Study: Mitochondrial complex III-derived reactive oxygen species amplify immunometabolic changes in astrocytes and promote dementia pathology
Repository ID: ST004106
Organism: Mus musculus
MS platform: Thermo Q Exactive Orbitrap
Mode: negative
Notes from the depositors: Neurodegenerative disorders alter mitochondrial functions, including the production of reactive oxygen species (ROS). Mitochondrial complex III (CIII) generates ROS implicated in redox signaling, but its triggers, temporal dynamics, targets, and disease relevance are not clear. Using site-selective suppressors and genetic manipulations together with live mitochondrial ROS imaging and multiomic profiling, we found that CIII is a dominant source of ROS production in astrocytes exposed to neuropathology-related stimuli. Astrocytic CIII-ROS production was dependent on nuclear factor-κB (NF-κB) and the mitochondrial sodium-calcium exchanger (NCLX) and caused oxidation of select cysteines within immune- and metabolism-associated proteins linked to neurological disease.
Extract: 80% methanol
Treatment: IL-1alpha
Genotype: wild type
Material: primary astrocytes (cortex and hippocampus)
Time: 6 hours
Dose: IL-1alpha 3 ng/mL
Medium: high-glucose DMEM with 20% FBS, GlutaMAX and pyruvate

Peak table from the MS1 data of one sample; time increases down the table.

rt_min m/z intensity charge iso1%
12.02 179.014 1.4e5 - -
12.02 265.083 1.3e5 - -
12.02 260.088 9.8e4 - -
12.02 193.035 8.5e4 - -
12.02 125.044 7.7e4 - -
12.02 240.063 7.4e4 - -
12.02 157.014 7.0e4 - -
12.02 189.052 6.3e4 - -
12.02 359.055 6.3e4 - -
12.02 466.167 6.0e4 - -
12.02 101.061 5.9e4 - -
12.02 276.039 5.8e4 - -
12.02 405.091 5.4e4 - -
12.02 182.013 4.5e4 - -
12.02 110.036 3.5e4 - -
12.02 222.070 3.5e4 - -
12.02 155.021 3.1e4 - -
12.02 185.118 3.0e4 - -
12.04 100.004 1.5e5 - -
12.04 373.029 1.1e5 - -
12.04 175.038 1.1e5 - -
12.04 261.038 1.0e5 - -
12.04 393.074 5.3e4 - -
12.04 438.983 4.6e4 - -
12.04 230.973 3.6e4 - -
12.04 178.051 2.9e4 - -
12.06 156.030 2.1e5 - -
12.06 382.042 1.2e5 - -
12.06 80.975 7.8e4 - -
12.06 122.033 3.7e4 - -
12.06 344.971 3.4e4 - -
12.06 228.028 2.9e4 - -
12.06 180.030 2.8e4 - -
12.08 346.054 1.4e5 - -
12.08 158.952 1.2e5 - -
12.08 351.047 1.1e5 - -
12.08 219.978 9.3e4 - -
12.08 329.987 7.7e4 - -
12.08 412.074 7.7e4 - -
12.08 267.987 6.7e4 - -
12.08 236.992 6.3e4 - -
12.08 338.109 5.4e4 - -
12.08 403.059 5.0e4 - -
12.08 182.045 4.3e4 - -
12.08 163.015 3.6e4 - -
12.08 285.018 3.2e4 - -
12.08 140.072 3.1e4 - -
12.08 181.063 3.0e4 - -
12.08 120.035 2.6e4 - -
12.10 232.082 2.1e5 - -
12.10 120.981 1.8e5 - -
12.10 288.006 1.0e5 - -
12.10 177.078 8.1e4 - -
12.10 211.025 8.0e4 - -
12.10 313.044 6.3e4 - -
12.10 562.083 4.8e4 - -
12.10 236.929 4.7e4 - -
12.10 519.040 4.6e4 - -
12.10 503.999 4.4e4 - -
12.10 168.030 4.1e4 - -
12.10 314.013 3.7e4 - -
12.10 197.045 3.6e4 - -
12.10 274.008 3.3e4 - -
12.10 246.062 2.8e4 - -
12.12 232.010 3.5e5 - -
12.12 508.012 2.4e5 1 25
12.12 443.046 1.7e5 - -
12.12 292.019 1.5e5 - -
12.12 637.057 1.2e5 - -
12.12 632.099 1.2e5 - -
12.12 323.028 1.1e5 - -
12.12 291.083 1.0e5 - -
12.12 154.928 9.4e4 - -
12.12 151.040 7.3e4 - -
12.12 517.112 7.2e4 - -
12.12 269.941 7.1e4 - -
12.12 289.995 6.7e4 - -
12.12 659.040 5.5e4 - -
12.12 448.004 4.7e4 - -
12.12 374.021 4.3e4 - -
12.12 443.034 3.8e4 - -
12.12 387.071 3.7e4 - -
12.12 155.035 3.7e4 - -
12.12 156.925 3.5e4 - -
12.12 136.917 3.4e4 - -
12.12 250.973 3.4e4 - -
12.12 300.039 3.2e4 - -
12.12 216.051 3.2e4 - -
12.12 128.018 3.0e4 - -
12.14 95.025 8.1e4 - -
12.14 156.998 6.2e4 - -
12.14 283.060 4.4e4 - -
12.14 121.041 3.5e4 - -
12.14 142.015 3.3e4 - -
12.16 242.985 5.8e4 - -
12.16 197.057 2.6e4 - -
12.18 344.038 2.4e5 - -
12.18 99.006 1.6e5 - -
12.18 839.091 1.1e5 - -
12.18 243.027 1.1e5 - -
